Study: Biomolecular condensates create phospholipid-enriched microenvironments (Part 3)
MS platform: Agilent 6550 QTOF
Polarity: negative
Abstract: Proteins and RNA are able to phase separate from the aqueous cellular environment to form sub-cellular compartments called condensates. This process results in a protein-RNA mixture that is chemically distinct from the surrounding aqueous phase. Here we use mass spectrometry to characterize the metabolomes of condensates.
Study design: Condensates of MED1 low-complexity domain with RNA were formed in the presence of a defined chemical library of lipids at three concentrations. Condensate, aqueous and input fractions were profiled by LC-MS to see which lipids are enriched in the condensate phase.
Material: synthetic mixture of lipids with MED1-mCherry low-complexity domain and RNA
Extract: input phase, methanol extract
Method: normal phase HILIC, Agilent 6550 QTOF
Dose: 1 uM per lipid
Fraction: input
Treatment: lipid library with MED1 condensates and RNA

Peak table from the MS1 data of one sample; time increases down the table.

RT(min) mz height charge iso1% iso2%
8.58 285.004 1.1e4 - - -
8.58 142.996 1.1e4 - - -
8.58 418.060 1.0e4 - - -
8.58 337.205 9.3e3 - - -
8.58 325.311 8.5e3 - - -
8.58 406.160 7.9e3 - - -
8.58 457.011 7.5e3 - - -
8.58 215.129 7.0e3 - - -
8.58 242.221 6.8e3 - - -
8.58 267.233 6.7e3 - - -
8.58 684.979 6.3e3 - - -
8.60 199.170 3.3e4 - - -
8.60 336.859 2.4e4 - - -
8.60 331.036 2.3e4 - - -
8.60 185.155 1.9e4 - - -
8.60 156.928 1.7e4 - - -
8.60 205.160 1.1e4 - - -
8.60 353.212 1.1e4 - - -
8.60 376.024 8.4e3 - - -
8.60 296.922 8.3e3 - - -
8.60 287.011 7.7e3 - - -
8.60 375.016 7.7e3 - - -
8.60 980.018 7.6e3 - - -
8.60 212.986 7.3e3 - - -
8.60 395.244 6.6e3 - - -
8.60 181.087 6.4e3 - - -
8.60 407.144 6.4e3 - - -
8.60 215.092 6.3e3 - - -
8.60 281.069 5.8e3 - - -
8.60 267.125 5.7e3 - - -
8.60 567.016 5.5e3 - - -
8.60 395.008 5.1e3 - - -
8.62 189.051 1.6e4 - - -
8.62 121.030 1.0e4 - - -
8.62 456.807 9.6e3 - - -
8.62 287.008 7.8e3 - - -
8.62 345.147 7.7e3 - - -
8.62 407.016 7.5e3 - - -
8.62 225.146 7.5e3 - - -
8.62 412.840 7.3e3 - - -
8.62 194.089 6.6e3 - - -
8.62 563.024 5.8e3 - - -
8.62 479.013 5.7e3 - - -
8.63 194.990 2.0e4 - - -
8.63 251.094 8.4e3 - - -
8.63 279.195 8.3e3 - - -
8.63 128.998 7.6e3 - - -
8.63 399.015 7.5e3 - - -
8.63 461.010 6.3e3 - - -
8.63 114.934 6.2e3 - - -
8.63 332.025 6.1e3 - - -
8.63 178.963 5.8e3 - - -
8.63 429.013 5.7e3 - - -
8.63 372.867 5.7e3 - - -
8.63 454.011 5.6e3 - - -
8.65 116.072 1.5e4 - - -
8.65 208.935 9.7e3 - - -
8.65 185.117 8.5e3 - - -
8.65 224.019 7.7e3 - - -
8.65 430.836 7.3e3 - - -
8.65 199.098 7.2e3 - - -
8.65 350.911 7.1e3 - - -
8.65 208.021 7.0e3 - - -
8.65 352.863 6.9e3 - - -
8.65 350.013 6.8e3 - - -
8.65 297.243 6.6e3 - - -
8.65 324.919 6.1e3 - - -
8.65 237.147 5.8e3 - - -
8.67 242.148 1.4e4 - - -
8.67 195.139 9.3e3 - - -
8.67 339.196 8.9e3 - - -
8.67 242.112 5.4e3 - - -
8.68 257.139 7.8e3 - - -
8.68 371.868 7.1e3 - - -
8.70 60.017 3.6e4 - - -
8.70 276.046 2.8e4 - - -
8.70 147.030 1.1e4 - - -
8.70 294.983 1.1e4 - - -
8.70 616.056 9.7e3 - - -
8.70 197.155 8.8e3 - - -
8.73 243.087 2.5e4 - - -
8.73 382.018 1.3e4 - - -
8.73 358.020 1.0e4 - - -
8.73 423.011 9.1e3 - - -
8.75 284.048 3.4e4 - - -
8.75 234.999 1.6e4 - - -
8.75 402.000 1.2e4 - - -
8.75 260.957 1.1e4 - - -
8.77 174.088 2.6e4 - - -
8.77 249.976 1.6e4 - - -
8.77 244.057 1.4e4 - - -
8.81 718.396 1.4e4 - - -
8.81 444.976 7.8e3 - - -
8.83 680.450 3.6e4 1 39 -
8.83 159.067 3.1e4 - - -
8.83 171.101 2.0e4 - - -
8.83 243.062 1.9e4 - - -
8.83 418.027 1.2e4 - - -
8.83 321.002 9.7e3 - - -
8.83 146.989 8.9e3 - - -
